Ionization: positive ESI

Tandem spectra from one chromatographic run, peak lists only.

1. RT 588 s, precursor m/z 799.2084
>20% at m/z 797.5520 / 799.2051.
5-20% at m/z 117.0896 / 687.1342 / 750.1666 / 750.8389 / 795.2123 / 795.5424 / 795.8804 / 796.5491 / 796.7829 / 797.0596 / 797.3105.
<5% at m/z 432.3600 / 687.4812 / 721.1457 / 745.1937 / 750.5093 / 779.5294 / 794.5388 / 795.4748 / 796.0562.

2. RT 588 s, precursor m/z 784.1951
>20% at m/z 780.1913 / 780.5292 / 780.8620 / 782.5451 / 784.1965.
5-20% at m/z 117.0883 / 273.1647 / 280.1721 / 605.3871 / 623.4255 / 686.7993 / 731.1758 / 731.4905 / 735.4934 / 735.8207 / 764.8555 / 779.8685 / 780.0903 / 780.2661 / 780.9942 / 781.2131 / 781.5416.

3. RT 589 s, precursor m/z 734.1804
>20% at m/z 117.0922 / 679.4551 / 730.4972 / 730.8240 / 731.1599 / 731.4929 / 731.8475 / 734.1742.
5-20% at m/z 99.0828 / 101.0954 / 166.1283 / 195.1499 / 195.8041 / 230.1532 / 233.1746 / 315.8803 / 491.3546 / 621.4229 / 686.7938 / 701.0031 / 730.1618 / 730.9058.

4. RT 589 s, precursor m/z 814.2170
>20% at m/z 812.5616 / 814.2181.
5-20% at m/z 81.0338 / 115.0738 / 117.0925 / 175.1375 / 299.2120 / 321.2237 / 405.2744 / 736.1763 / 754.8363 / 759.5090 / 760.1793 / 764.8552 / 765.8577 / 794.5333 / 809.8811 / 811.3259 / 811.5734 / 811.8806 / 812.0997 / 812.2417.

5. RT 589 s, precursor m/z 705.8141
>20% at m/z 701.8116 / 702.1460 / 702.4811 / 702.8116.
5-20% at m/z 117.0904 / 175.1336 / 686.8067 / 687.1445 / 687.4687 / 705.8074.
<5% at m/z 108.0861 / 115.0758 / 186.1217 / 701.4777 / 703.1476 / 703.4691 / 704.1419.

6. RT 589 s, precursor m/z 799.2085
>20% at m/z 799.2082.
5-20% at m/z 795.2221 / 796.8024 / 797.5515.
<5% at m/z 99.0819 / 117.0921 / 157.1236 / 519.3332 / 641.4315 / 665.4354 / 686.4599 / 687.1439 / 750.5032 / 791.5533 / 794.8726 / 795.5583 / 795.8774 / 796.2117 / 796.5552 / 797.1024 / 797.1364 / 797.2240.

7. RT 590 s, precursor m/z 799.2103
>20% at m/z 799.2084.
5-20% at m/z 795.5400 / 796.5366 / 797.2194 / 797.5596.
<5% at m/z 202.0823 / 215.1396 / 383.2635 / 405.2418 / 634.3942 / 677.4379 / 686.8032 / 687.1340 / 721.1478 / 744.8251 / 750.5107 / 795.2220 / 795.3136 / 795.8743 / 796.8014 / 797.0494 / 797.1959.

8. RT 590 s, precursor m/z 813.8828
>20% at m/z 813.8866.
5-20% at m/z 755.1816 / 811.5505 / 811.8994 / 812.0720 / 812.2280.
<5% at m/z 99.0830 / 157.0989 / 175.1325 / 409.2621 / 541.3547 / 585.4432 / 701.4786 / 702.8085 / 735.4987 / 735.8405 / 755.5023 / 785.1820 / 810.1746 / 810.5225 / 811.0583 / 811.3041.

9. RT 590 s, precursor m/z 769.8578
>20% at m/z 765.8553 / 766.1902 / 769.8578.
5-20% at m/z 99.0803 / 117.0903 / 175.1345 / 563.3759 / 622.4210 / 687.4626 / 710.8116 / 716.4731 / 720.8160 / 721.1478 / 735.8221 / 750.1704 / 750.5167 / 751.5037 / 765.1912 / 765.5249 / 766.5394 / 767.6099 / 767.8581.

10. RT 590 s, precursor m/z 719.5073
>20% at m/z 117.0917 / 716.1500 / 716.4877 / 716.8250 / 719.5058.
5-20% at m/z 108.0852 / 137.1057 / 175.1318 / 185.1123 / 186.1246 / 208.1360 / 215.1480 / 233.1740 / 389.2516 / 438.7942 / 505.3339 / 525.3447 / 621.4160 / 679.4648 / 701.8194 / 717.1545 / 717.4951.

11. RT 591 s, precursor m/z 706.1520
>20% at m/z 702.1408 / 702.4774 / 702.8174 / 706.1474.
5-20% at m/z 117.0916 / 186.1251 / 621.4130 / 686.8002 / 687.1380 / 687.4703 / 701.8166 / 703.1484 / 704.4891.
<5% at m/z 115.0745 / 137.1072 / 166.1254 / 175.1318 / 233.1757 / 447.2907 / 505.3359 / 679.4606 / 703.4732.

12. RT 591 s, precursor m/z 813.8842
>20% at m/z 813.8843.
5-20% at m/z 809.8706 / 811.5624 / 812.2255.
<5% at m/z 115.0745 / 117.0946 / 157.1234 / 223.1152 / 273.1877 / 331.2130 / 563.3672 / 686.8110 / 735.5046 / 735.8317 / 754.5018 / 754.8321 / 759.4958 / 764.8447 / 810.1822 / 810.5497 / 811.1045 / 811.3079.

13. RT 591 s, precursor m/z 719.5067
>20% at m/z 166.1277 / 195.1481 / 716.1486 / 716.4947 / 716.8164 / 717.5030 / 719.5078.
5-20% at m/z 99.0789 / 108.0847 / 175.1303 / 313.1917 / 380.2437 / 447.2924 / 505.3279 / 535.3448 / 607.4037 / 621.4225 / 679.4589 / 686.7958 / 701.8158 / 715.4993 / 717.1540.

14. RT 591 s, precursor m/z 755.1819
>20% at m/z 701.4807 / 701.8121 / 702.1450 / 735.8343 / 750.8398 / 751.1766 / 751.5089 / 751.8444 / 752.1855 / 755.1826.
5-20% at m/z 99.0816 / 133.0838 / 157.1021 / 447.2949 / 475.3080 / 555.3618 / 720.8119 / 735.4963 / 736.1682 / 751.4149 / 752.5145 / 753.5398.

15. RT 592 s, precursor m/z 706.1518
>20% at m/z 702.1511 / 702.4807 / 702.8136 / 706.1447.
5-20% at m/z 99.0829 / 115.0745 / 117.0906 / 137.1056 / 175.1350 / 686.8008 / 687.1324 / 703.4956.
<5% at m/z 87.0456 / 157.1202 / 166.1319 / 214.1374 / 389.2512 / 505.3330 / 563.3799 / 701.4612 / 703.1455 / 703.8215.

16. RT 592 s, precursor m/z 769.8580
>20% at m/z 765.8575 / 766.1907 / 769.8557.
5-20% at m/z 117.0926 / 325.2283 / 720.8177 / 735.4795 / 750.1772 / 750.4982 / 750.8389 / 767.1801 / 767.5228 / 767.8597 / 768.2141.
<5% at m/z 157.1250 / 191.1296 / 195.8077 / 445.2555 / 505.3298 / 721.8495 / 766.8534 / 767.0207.

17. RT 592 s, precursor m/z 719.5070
>20% at m/z 115.0743 / 117.0911 / 175.1333 / 233.1767 / 563.3806 / 679.4589 / 701.8105 / 716.1569 / 716.4865 / 716.8225 / 717.4922 / 719.5074.
5-20% at m/z 176.1355 / 185.1163 / 186.1261 / 402.2613 / 447.2963 / 525.8560 / 621.4146 / 717.1251 / 717.1541 / 717.8110.

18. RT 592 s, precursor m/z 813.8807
>20% at m/z 813.8820.
5-20% at m/z 99.0815 / 721.1536 / 755.1716 / 755.5230 / 755.8460 / 811.0640 / 811.3031 / 811.5628 / 811.7958 / 811.9388.
<5% at m/z 117.0914 / 139.0737 / 307.2386 / 582.3759 / 686.4404 / 735.4915 / 738.5033 / 755.2156 / 769.8496 / 812.0588 / 812.2457.

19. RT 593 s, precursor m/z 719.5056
>20% at m/z 87.0430 / 99.0806 / 117.0895 / 157.1221 / 175.1337 / 233.1751 / 305.8687 / 387.2397 / 389.2730 / 447.2958 / 487.3199 / 505.3249 / 621.4246 / 665.4326 / 679.4502 / 716.1489 / 716.2784 / 716.4893 / 716.8285 / 717.1514 / 717.5002 / 719.5121.

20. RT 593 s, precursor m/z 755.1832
>20% at m/z 735.8253 / 751.1782 / 751.5108 / 755.1817.
5-20% at m/z 117.0937 / 175.1265 / 286.8633 / 389.2597 / 503.3165 / 505.3399 / 687.1464 / 701.4740 / 701.8225 / 702.4897 / 723.4824 / 730.8325 / 736.4910 / 750.5036 / 750.8414 / 751.8500 / 752.1883 / 753.5146.

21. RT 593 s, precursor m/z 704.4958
>20% at m/z 701.4738 / 701.8121 / 702.1448 / 702.4800.
5-20% at m/z 115.0767 / 117.0896 / 175.1308 / 234.8303 / 702.8185 / 704.4957.
<5% at m/z 87.0441 / 157.1168 / 253.8511 / 254.1813 / 389.2491 / 447.2937 / 503.3197 / 679.4689 / 686.7988 / 687.1346 / 687.4655 / 701.2167.

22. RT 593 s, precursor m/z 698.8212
>20% at m/z 99.0825 / 117.0912 / 157.1211 / 409.2706 / 438.2892 / 496.3271 / 696.1344 / 696.4652 / 696.7170 / 696.8043 / 697.1378.
5-20% at m/z 185.1185 / 186.1256 / 247.8309 / 305.8693 / 379.2360 / 437.2812 / 438.7877 / 467.3106 / 525.3481 / 695.4750 / 696.9587.

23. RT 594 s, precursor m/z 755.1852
>20% at m/z 735.5032 / 751.1784 / 751.5141 / 751.8482 / 755.1802.
5-20% at m/z 99.0798 / 115.0728 / 117.0914 / 137.1114 / 373.2397 / 447.2949 / 701.4735 / 701.8187 / 702.1451 / 711.2081 / 721.8421 / 735.8310 / 736.1696 / 736.2142 / 738.5125 / 750.8470 / 753.5023.

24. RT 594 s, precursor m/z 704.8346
>20% at m/z 701.4753 / 701.8110 / 702.1432 / 702.4775.
5-20% at m/z 99.0792 / 101.0950 / 108.0858 / 115.0753 / 117.0928 / 166.1275 / 175.1345 / 233.1759 / 247.8319 / 273.1813 / 661.4530 / 686.8007 / 687.1376 / 701.4149 / 702.8154.
<5% at m/z 389.2583 / 680.4271 / 703.1457.

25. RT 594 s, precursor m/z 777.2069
>20% at m/z 439.2836 / 720.8251 / 721.1584 / 721.4881 / 721.8258 / 722.1594 / 773.5129 / 774.5181 / 775.1720 / 775.5340.
5-20% at m/z 115.0734 / 117.0924 / 453.2943 / 555.3690 / 720.4638 / 720.4951 / 737.5139 / 754.8402 / 773.8514 / 774.1910 / 774.8719 / 777.2110.

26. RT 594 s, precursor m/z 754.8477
>20% at m/z 750.8423 / 751.1791 / 751.5120 / 754.8410.
5-20% at m/z 117.0928 / 175.1326 / 186.1224 / 540.3401 / 619.4116 / 705.8167 / 716.1492 / 735.5026 / 735.8279 / 736.1538 / 750.5128 / 751.6002 / 751.8486 / 751.9080 / 752.1866 / 752.4758 / 752.8317 / 753.2064.

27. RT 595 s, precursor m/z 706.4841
>20% at m/z 706.4821.
<5% at m/z 81.0317 / 99.0825 / 108.0863 / 117.0907 / 157.1217 / 166.1270 / 175.1313 / 195.1510 / 233.1741 / 244.1675 / 247.8292 / 305.8761 / 438.2867 / 563.3762 / 621.4235 / 686.7977 / 702.8121 / 703.4823 / 703.8371 / 704.4943 / 704.8368.

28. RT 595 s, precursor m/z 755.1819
>20% at m/z 755.1821.
5-20% at m/z 99.0789 / 735.8251 / 750.8378 / 751.1745 / 751.5060 / 751.8458 / 753.1959 / 753.5019.
<5% at m/z 87.0463 / 157.1223 / 206.1423 / 335.2148 / 401.2479 / 408.7673 / 460.7988 / 621.4309 / 696.4767 / 701.4738 / 702.1302 / 720.8152 / 752.5087.

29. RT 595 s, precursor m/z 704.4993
>20% at m/z 701.4811 / 701.8101 / 702.1428 / 702.4802 / 704.4943.
5-20% at m/z 81.0322 / 87.0450 / 99.0806 / 108.0861 / 115.0769 / 117.0919 / 175.1313 / 208.1416 / 233.1757 / 247.8331 / 291.2162 / 447.2866 / 505.3389 / 621.4168 / 680.4592 / 686.8033 / 702.8149.

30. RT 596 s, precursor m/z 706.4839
>20% at m/z 706.4826.
<5% at m/z 87.0458 / 99.0804 / 117.0909 / 157.1188 / 166.1283 / 175.1321 / 215.1455 / 233.1769 / 244.1639 / 273.1858 / 325.2200 / 363.9132 / 447.2977 / 505.3453 / 679.4574 / 686.8044 / 702.8123 / 704.0125 / 704.1803 / 704.4981 / 704.8264.

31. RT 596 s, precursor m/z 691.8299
>20% at m/z 117.0936 / 175.1362 / 215.1471 / 687.8080 / 688.1438 / 688.4886 / 689.2057 / 689.4734 / 689.7005.
5-20% at m/z 108.0836 / 115.0726 / 137.1051 / 244.1751 / 248.1864 / 273.1904 / 313.1998 / 389.2503 / 447.2935 / 564.3785 / 621.4187 / 688.9745 / 689.9532.

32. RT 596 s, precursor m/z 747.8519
>20% at m/z 117.0927 / 339.8951 / 496.8444 / 583.8956 / 706.1479 / 721.4987 / 721.8378 / 744.1600 / 744.4913 / 744.8400 / 745.1743 / 745.5056 / 745.8347 / 746.1718.
5-20% at m/z 81.0310 / 115.0726 / 157.1229 / 447.2909 / 496.3297 / 539.8718 / 745.0364 / 745.0829.

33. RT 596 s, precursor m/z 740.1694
>20% at m/z 736.1707 / 736.5042 / 736.8375 / 740.1686.
5-20% at m/z 686.7936 / 687.1310 / 687.4685 / 720.1485 / 720.8279 / 721.1604 / 721.4913 / 735.5038 / 735.8391 / 737.1747 / 737.5219 / 737.8468 / 738.5141.
<5% at m/z 99.0800 / 273.1855 / 489.3133 / 503.3198 / 721.8241.

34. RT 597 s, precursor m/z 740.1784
>20% at m/z 736.1696 / 736.5046 / 736.8434 / 740.1717.
5-20% at m/z 686.7847 / 686.8145 / 687.1342 / 720.8304 / 721.1652 / 721.4991 / 735.4788 / 735.8412 / 737.1745 / 737.5036 / 737.8517 / 738.1639 / 738.5081.
<5% at m/z 221.1279 / 315.2054 / 395.7515 / 687.4771 / 722.4985.

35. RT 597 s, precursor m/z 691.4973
>20% at m/z 687.4676 / 687.8067 / 688.1351 / 688.4784.
5-20% at m/z 99.0790 / 117.0905 / 137.1100 / 157.1205 / 166.1252 / 175.1346 / 186.1234 / 195.8018 / 233.1886 / 273.1793 / 291.2110 / 621.4213 / 687.1394 / 688.8077 / 688.9717 / 689.2053 / 689.4497 / 689.7154.

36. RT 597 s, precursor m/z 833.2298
>20% at m/z 831.5785 / 833.2319.
5-20% at m/z 117.0940 / 118.0863 / 173.0779 / 175.1302 / 707.1478 / 720.1475 / 720.8365 / 721.4929 / 770.7383 / 778.8737 / 779.2005 / 779.8714 / 784.2055 / 784.5245 / 828.8934 / 829.2227 / 829.5593 / 829.8875 / 830.5325 / 830.9652.

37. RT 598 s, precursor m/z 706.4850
>20% at m/z 706.4830.
<5% at m/z 99.0803 / 101.0955 / 115.0759 / 117.0902 / 157.1252 / 175.1317 / 186.1211 / 233.1774 / 244.1673 / 247.8320 / 273.1860 / 305.8723 / 325.2246 / 438.2833 / 447.2922 / 496.3311 / 505.3318 / 679.4598 / 680.4756 / 704.5004 / 704.8327.

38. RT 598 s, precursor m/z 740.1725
>20% at m/z 736.1741 / 736.5004 / 736.8384 / 740.1673.
5-20% at m/z 101.1003 / 175.1347 / 233.1757 / 447.2986 / 679.4469 / 686.8001 / 687.1370 / 712.2208 / 720.8270 / 721.1610 / 721.4869 / 722.1569 / 735.4994 / 735.8314 / 737.1752 / 737.4993 / 737.8475 / 738.0110.

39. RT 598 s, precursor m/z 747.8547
>20% at m/z 175.1339 / 424.7686 / 453.2958 / 621.4120 / 721.8235 / 744.4995 / 744.8279 / 745.1635 / 745.4947 / 745.8380 / 746.0286.
5-20% at m/z 87.0458 / 101.0951 / 117.0926 / 186.1262 / 350.2116 / 373.2463 / 400.2579 / 408.2704 / 518.3391 / 706.1440 / 721.4901.

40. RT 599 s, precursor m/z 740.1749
>20% at m/z 736.1683 / 736.5034 / 736.8430 / 740.1697.
5-20% at m/z 99.0793 / 117.0911 / 175.1346 / 686.7969 / 687.1328 / 687.4681 / 720.8221 / 721.1605 / 721.4931 / 721.8334 / 735.8392 / 737.1619 / 737.4890 / 738.5194.
<5% at m/z 130.0980 / 505.3340 / 706.4861 / 736.7295.

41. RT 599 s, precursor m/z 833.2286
>20% at m/z 833.2325.
5-20% at m/z 173.0799 / 349.2614 / 721.9719 / 755.1903 / 758.8868 / 813.8869 / 828.9027 / 829.2256 / 829.4329 / 829.5750 / 829.9031 / 830.0740 / 831.5723.
<5% at m/z 505.3338 / 720.8190 / 720.8480 / 721.1465 / 721.4923 / 735.4677 / 784.5372 / 829.7707.

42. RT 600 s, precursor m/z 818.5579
>20% at m/z 706.4842 / 814.2135 / 814.5555 / 818.5549.
5-20% at m/z 117.0898 / 176.1346 / 215.1440 / 273.1849 / 533.3600 / 706.1513 / 706.8127 / 755.1932 / 769.5228 / 798.8681 / 813.9052 / 814.8750 / 814.9323 / 815.0698 / 815.2193 / 815.9019 / 816.5207 / 816.9064.

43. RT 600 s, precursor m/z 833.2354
>20% at m/z 173.0774 / 829.2188 / 829.5454 / 833.2319.
5-20% at m/z 158.1315 / 177.1219 / 336.9820 / 363.2455 / 461.3164 / 706.1498 / 706.4799 / 706.8200 / 720.8105 / 755.5159 / 784.2019 / 784.5197 / 791.8199 / 818.8970 / 829.9007 / 831.2339 / 831.4206 / 831.5709.

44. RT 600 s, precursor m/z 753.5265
>20% at m/z 749.8375 / 750.1730 / 750.5067 / 750.8400 / 751.1768.
5-20% at m/z 115.0760 / 117.0924 / 179.1171 / 233.1750 / 275.1593 / 409.2698 / 438.2807 / 447.2956 / 563.3745 / 686.4442 / 696.4715 / 706.1473 / 735.4886 / 749.5035 / 749.9281 / 751.5058 / 751.8447.

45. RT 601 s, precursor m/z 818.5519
>20% at m/z 814.5457 / 818.5563.
5-20% at m/z 101.0956 / 115.0769 / 251.1319 / 315.8738 / 323.1858 / 354.9117 / 706.1561 / 706.4816 / 706.8205 / 720.8223 / 765.5281 / 769.8387 / 799.5492 / 814.2141 / 814.8929 / 815.0530 / 815.0990 / 816.5794 / 816.8610 / 816.9085.

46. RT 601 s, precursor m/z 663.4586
>20% at m/z 327.0777 / 383.1476 / 439.2018 / 495.2664 / 551.3306 / 552.3296 / 663.4529.
5-20% at m/z 108.0859 / 147.1142 / 228.1490 / 251.0498 / 309.7101 / 328.0797 / 439.2759 / 440.2047 / 496.2815 / 570.3554 / 607.3929 / 608.3824 / 660.9495 / 661.4489 / 661.7823.

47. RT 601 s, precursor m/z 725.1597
>20% at m/z 685.4364 / 721.1592 / 721.4923 / 721.8263.
5-20% at m/z 686.4409 / 687.4385 / 722.1614 / 722.4994 / 725.1600.
<5% at m/z 439.2077 / 663.4489 / 664.4597 / 706.1483 / 706.8123.

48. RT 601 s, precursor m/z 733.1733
>20% at m/z 175.1326 / 409.2679 / 505.3347 / 679.4555 / 706.4714 / 706.8093 / 707.1524 / 729.8121 / 730.1568 / 730.4914 / 730.8222 / 731.1519 / 731.4955.
5-20% at m/z 157.1224 / 380.2655 / 496.8237 / 563.3785 / 576.4051 / 641.4355 / 689.4532 / 729.4923 / 730.2068.

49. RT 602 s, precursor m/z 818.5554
>20% at m/z 818.5532.
5-20% at m/z 117.0900 / 706.1578 / 740.8304 / 799.5421 / 814.2263 / 814.5485 / 814.8648 / 815.2278 / 815.5438 / 816.2377 / 816.5723 / 816.8870.
<5% at m/z 438.2997 / 720.9592 / 740.1696 / 740.4951 / 764.8339 / 769.8566 / 770.1924 / 799.9164 / 815.8898.

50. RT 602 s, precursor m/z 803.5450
>20% at m/z 799.2043 / 799.5436 / 799.8771 / 800.2079 / 800.5479 / 803.5460.
5-20% at m/z 81.0314 / 87.0470 / 117.0903 / 157.1204 / 706.1536 / 749.5016 / 750.1519 / 767.5170 / 784.1990 / 784.5288 / 793.4811 / 795.5516 / 799.2674 / 800.0662 / 800.8605 / 801.5232.

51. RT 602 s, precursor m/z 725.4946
>20% at m/z 685.4360 / 686.4384 / 721.4938 / 721.8252.
5-20% at m/z 495.2648 / 551.3304 / 663.4564 / 664.4572 / 687.4421 / 706.1525 / 706.4843 / 722.1619 / 722.4965 / 725.4898.
<5% at m/z 383.1436 / 439.2096 / 607.3970 / 706.8234 / 721.9789 / 722.2174.

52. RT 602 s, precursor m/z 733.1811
>20% at m/z 99.0794 / 117.0893 / 175.1272 / 247.8276 / 286.8588 / 329.2101 / 389.2486 / 467.3041 / 654.9366 / 679.4624 / 688.4456 / 706.4824 / 706.8232 / 707.1543 / 729.8106 / 730.1567 / 730.4926 / 730.8292 / 731.1440.
5-20% at m/z 344.9016 / 466.3041 / 549.3584.

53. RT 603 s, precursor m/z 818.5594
>20% at m/z 818.5565.
5-20% at m/z 496.3275 / 561.3673 / 685.4463 / 686.4366 / 706.1418 / 769.5151 / 769.8641 / 814.2169 / 814.5527 / 816.5635 / 816.8871 / 816.9170.
<5% at m/z 115.0749 / 153.1163 / 157.1200 / 380.2461 / 583.3819 / 687.4670 / 731.0115 / 770.5469 / 815.0490.

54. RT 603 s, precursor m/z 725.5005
>20% at m/z 685.4356 / 686.4404 / 721.8306 / 725.4941.
5-20% at m/z 495.2653 / 551.3265 / 663.4480 / 664.4541 / 687.4417 / 706.1560 / 721.4894 / 722.1663.
<5% at m/z 496.2639 / 607.3844 / 706.4758 / 722.4888 / 723.5110.

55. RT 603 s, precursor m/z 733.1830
>20% at m/z 101.0948 / 157.1213 / 175.1302 / 247.8312 / 371.2377 / 372.2474 / 373.2422 / 389.2519 / 402.2542 / 408.2664 / 438.2888 / 467.3101 / 505.3317 / 679.4610 / 706.4750 / 706.8198 / 730.1561 / 730.4935 / 730.8242 / 731.1585 / 731.5159.
5-20% at m/z 281.8473.

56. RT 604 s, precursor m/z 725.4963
>20% at m/z 685.4344 / 686.4382 / 721.4918 / 721.8268 / 725.4952.
5-20% at m/z 663.4570 / 664.4556 / 687.4432 / 722.1602.
<5% at m/z 117.0908 / 439.2073 / 495.2676 / 607.3940 / 706.1483 / 706.8235 / 721.1585 / 722.4922.

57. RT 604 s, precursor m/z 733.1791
>20% at m/z 81.0308 / 99.0793 / 117.0901 / 157.1051 / 175.1361 / 199.1295 / 247.8266 / 285.8512 / 359.2390 / 380.2477 / 389.2502 / 409.2620 / 447.2859 / 467.3128 / 525.3516 / 553.3699 / 706.8176 / 723.4781 / 730.1569 / 730.4920 / 730.8229 / 731.4904.

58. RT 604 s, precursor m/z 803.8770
>20% at m/z 803.8795.
5-20% at m/z 754.8470 / 799.8640 / 800.2300 / 801.8969 / 802.2214.
<5% at m/z 186.1253 / 233.1739 / 311.1770 / 312.2210 / 664.3088 / 665.3183 / 721.1602 / 740.1755 / 749.4939 / 750.1590 / 784.1882 / 784.5304 / 800.0703 / 800.5641 / 801.0668 / 801.5519.

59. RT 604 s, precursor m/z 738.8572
>20% at m/z 563.3762 / 721.1455 / 735.5012 / 735.8312 / 736.1599 / 736.5028.
5-20% at m/z 81.0318 / 99.0797 / 117.0930 / 186.1277 / 235.1728 / 281.8487 / 431.3008 / 448.2965 / 546.3592 / 654.8803 / 665.4484 / 685.4279 / 690.5403 / 700.4612 / 736.8392 / 737.1965.

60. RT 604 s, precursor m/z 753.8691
>20% at m/z 117.0884 / 706.4845 / 750.1699 / 750.5051 / 750.8396 / 753.8667.
5-20% at m/z 101.0939 / 166.1270 / 175.1332 / 267.1664 / 291.2145 / 409.2636 / 447.2953 / 448.2930 / 453.2951 / 459.2873 / 563.3879 / 679.4622 / 685.4343 / 707.1457 / 750.3116 / 751.1852.

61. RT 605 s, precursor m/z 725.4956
>20% at m/z 685.4348 / 686.4411 / 725.4943.
5-20% at m/z 663.4516 / 664.4636 / 687.4397 / 706.4847 / 721.4919 / 721.8254 / 722.1600 / 722.4882.
<5% at m/z 495.2703 / 551.3283 / 607.3882 / 706.1492 / 706.8080 / 721.1575.

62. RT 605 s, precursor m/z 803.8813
>20% at m/z 803.8779.
5-20% at m/z 799.5562 / 799.8765 / 800.2000 / 801.8873 / 802.2124.
<5% at m/z 117.0954 / 175.1305 / 273.1984 / 291.8618 / 431.2782 / 504.3218 / 547.3692 / 555.8651 / 706.1415 / 721.1489 / 765.3809 / 787.5298 / 799.5134 / 800.0441 / 800.5581 / 801.0597.

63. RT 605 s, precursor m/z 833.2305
>20% at m/z 173.0777 / 833.2325.
5-20% at m/z 774.1833 / 774.5219 / 774.8580 / 830.5583 / 831.5754.
<5% at m/z 99.0875 / 451.9657 / 632.9613 / 680.4645 / 740.5111 / 747.0096 / 811.5044 / 829.0847 / 829.2245 / 829.9288 / 830.0529 / 830.6050 / 831.0567 / 831.2109 / 831.2390.
